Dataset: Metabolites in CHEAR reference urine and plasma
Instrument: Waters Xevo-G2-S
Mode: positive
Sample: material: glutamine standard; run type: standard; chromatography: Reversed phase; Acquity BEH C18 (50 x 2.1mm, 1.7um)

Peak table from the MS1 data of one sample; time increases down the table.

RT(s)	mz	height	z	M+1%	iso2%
313	292.028	4.9e2	-	-	-
313	337.100	4.9e2	-	-	-
313	582.090	4.7e2	-	-	-
313	154.990	2.3e2	-	-	-
314	97.991	5.7e2	-	-	-
314	585.038	5.5e2	-	-	-
314	255.939	4.3e2	-	-	-
314	292.014	3.5e2	-	-	-
314	337.060	3.2e2	-	-	-
314	98.511	1.8e2	-	-	-
315	364.016	7.1e2	-	-	-
315	174.956	7.0e2	-	-	-
315	390.068	6.6e2	-	-	-
315	582.118	5.3e2	-	-	-
315	547.073	4.0e2	-	-	-
315	413.075	3.8e2	-	-	-
315	601.023	3.0e2	-	-	-
315	139.018	2.9e2	-	-	-
316	270.021	9.1e2	-	-	-
316	195.543	8.8e2	-	-	-
316	90.528	7.5e2	-	-	-
316	501.086	6.0e2	-	-	-
316	144.993	5.1e2	-	-	-
316	238.053	5.0e2	-	-	-
316	337.111	4.6e2	-	-	-
316	372.040	2.2e2	-	-	-
318	160.088	5.7e2	-	-	-
318	239.064	4.7e2	-	-	-
319	276.046	5.9e2	-	-	-
319	254.083	5.8e2	-	-	-
319	171.152	4.5e2	-	-	-
319	236.933	4.2e2	-	-	-
319	280.110	4.1e2	-	-	-
319	236.069	4.1e2	-	-	-
319	278.888	3.3e2	-	-	-
319	388.042	2.7e2	-	-	-
320	172.113	8.5e2	-	-	-
320	141.964	6.1e2	-	-	-
320	146.059	3.7e2	-	-	-
320	350.971	3.0e2	-	-	-
321	172.959	8.6e2	-	-	-
321	297.033	7.6e2	-	-	-
321	372.053	6.9e2	-	-	-
321	525.110	5.4e2	-	-	-
321	311.990	4.0e2	-	-	-
321	251.064	3.6e2	-	-	-
322	337.104	4.4e2	-	-	-
322	776.174	3.3e2	-	-	-
322	110.522	3.1e2	-	-	-
322	525.140	2.5e2	-	-	-
322	183.989	2.4e2	-	-	-
323	270.047	6.4e2	-	-	-
323	194.521	5.5e2	-	-	-
323	259.039	4.6e2	-	-	-
323	425.988	4.4e2	-	-	-
323	156.080	1.7e2	-	-	-
324	186.547	5.9e2	-	-	-
324	390.052	4.5e2	-	-	-
324	238.034	3.7e2	-	-	-
324	502.121	3.3e2	-	-	-
324	140.069	2.9e2	-	-	-
325	261.104	8.3e2	-	-	-
325	110.017	6.6e2	-	-	-
325	275.068	6.4e2	-	-	-
325	239.043	4.2e2	-	-	-
325	365.146	3.4e2	-	-	-
325	174.963	2.7e2	-	-	-
325	393.207	2.5e2	-	-	-
326	273.044	6.6e2	-	-	-
326	255.944	6.2e2	-	-	-
326	569.092	5.5e2	-	-	-
326	141.953	4.8e2	-	-	-
326	432.002	4.7e2	-	-	-
326	390.077	4.4e2	-	-	-
326	221.012	3.4e2	-	-	-
326	176.970	2.4e2	-	-	-
327	144.984	7.2e2	-	-	-
327	364.020	6.9e2	-	-	-
327	278.893	5.3e2	-	-	-
327	110.028	4.9e2	-	-	-
327	130.968	3.7e2	-	-	-
327	337.088	2.9e2	-	-	-
328	238.049	7.7e2	-	-	-
328	184.992	5.5e2	-	-	-
328	160.090	5.0e2	-	-	-
328	236.064	4.9e2	-	-	-
328	547.097	4.6e2	-	-	-
328	221.021	4.6e2	-	-	-
328	172.119	4.3e2	-	-	-
328	541.077	4.2e2	-	-	-
328	226.950	3.3e2	-	-	-
328	130.009	2.5e2	-	-	-
329	172.109	7.5e2	-	-	-
329	413.104	5.9e2	-	-	-
329	292.021	5.3e2	-	-	-
329	111.016	4.2e2	-	-	-
330	288.917	8.2e2	-	-	-
330	413.081	6.7e2	-	-	-
330	128.064	6.0e2	-	-	-
330	334.131	5.3e2	-	-	-
330	353.994	3.8e2	-	-	-
330	159.962	3.3e2	-	-	-
331	288.924	8.9e2	-	-	-
331	239.067	6.1e2	-	-	-
331	399.030	5.4e2	-	-	-
331	312.020	4.9e2	-	-	-
331	111.033	4.2e2	-	-	-
331	195.540	4.0e2	-	-	-
331	373.073	3.5e2	-	-	-
332	220.935	6.7e2	-	-	-
332	255.952	5.8e2	-	-	-
332	168.013	5.1e2	-	-	-
332	251.085	4.5e2	-	-	-
333	312.015	7.2e2	-	-	-
333	311.997	7.1e2	-	-	-
333	291.023	6.2e2	-	-	-
333	520.099	5.5e2	-	-	-
333	523.085	5.4e2	-	-	-
333	563.044	4.7e2	-	-	-
333	104.108	3.8e2	-	-	-
333	523.104	3.4e2	-	-	-
333	194.108	3.1e2	-	-	-
333	437.245	2.1e2	-	-	-
334	172.953	7.2e2	-	-	-
334	492.032	7.2e2	-	-	-
334	525.082	5.6e2	-	-	-
334	252.217	3.9e2	-	-	-
335	236.939	4.9e2	-	-	-
335	111.042	4.8e2	-	-	-
335	521.107	4.5e2	-	-	-
335	541.094	3.7e2	-	-	-
335	372.045	2.9e2	-	-	-
335	564.125	2.1e2	-	-	-
336	575.049	8.9e2	-	-	-
336	287.042	8.5e2	-	-	-
336	169.087	6.9e2	-	-	-
336	297.046	4.4e2	-	-	-
336	171.992	3.4e2	-	-	-
336	585.012	3.1e2	-	-	-
337	521.053	8.2e2	-	-	-
337	520.085	8.0e2	-	-	-
337	572.041	7.9e2	-	-	-
337	259.018	5.8e2	-	-	-
337	268.027	5.4e2	-	-	-
337	144.979	5.2e2	-	-	-
337	514.018	4.9e2	-	-	-
337	583.042	4.6e2	-	-	-
337	273.020	3.2e2	-	-	-
338	409.057	5.2e2	-	-	-
338	141.989	4.2e2	-	-	-
338	532.013	2.8e2	-	-	-
338	146.979	2.7e2	-	-	-
338	156.078	2.5e2	-	-	-
339	530.017	8.0e2	-	-	-
339	492.025	7.8e2	-	-	-
339	529.006	6.0e2	-	-	-
339	537.046	5.8e2	-	-	-
339	491.068	5.2e2	-	-	-
339	289.016	5.0e2	-	-	-
339	407.044	3.4e2	-	-	-
340	505.070	8.3e2	-	-	-
340	573.011	7.2e2	-	-	-
340	519.042	7.1e2	-	-	-
340	290.006	6.7e2	-	-	-
340	527.978	6.5e2	-	-	-
340	205.065	5.9e2	-	-	-
340	238.058	5.5e2	-	-	-
340	523.064	4.8e2	-	-	-
340	236.943	4.4e2	-	-	-
340	139.018	4.3e2	-	-	-
340	184.981	4.1e2	-	-	-
340	297.038	3.9e2	-	-	-
340	166.065	2.9e2	-	-	-
340	576.030	2.8e2	-	-	-
341	155.073	9.4e2	-	-	-
341	575.039	8.7e2	-	-	-
341	585.034	7.4e2	-	-	-
341	519.116	6.8e2	-	-	-
341	167.071	5.9e2	-	-	-
341	409.067	5.1e2	-	-	-
341	547.089	4.9e2	-	-	-
341	289.041	4.5e2	-	-	-
341	438.118	4.3e2	-	-	-
341	102.531	3.9e2	-	-	-
341	421.072	3.3e2	-	-	-
341	503.120	3.2e2	-	-	-
341	236.949	2.2e2	-	-	-
342	141.958	7.6e2	-	-	-
342	501.092	6.5e2	-	-	-
342	413.080	4.3e2	-	-	-
342	585.082	4.0e2	-	-	-
342	564.141	3.8e2	-	-	-
342	493.049	3.7e2	-	-	-
342	140.067	3.4e2	-	-	-
342	543.056	3.1e2	-	-	-
343	491.058	6.8e2	-	-	-
343	575.065	6.4e2	-	-	-
343	492.037	5.6e2	-	-	-
343	510.018	4.4e2	-	-	-
343	507.062	4.3e2	-	-	-
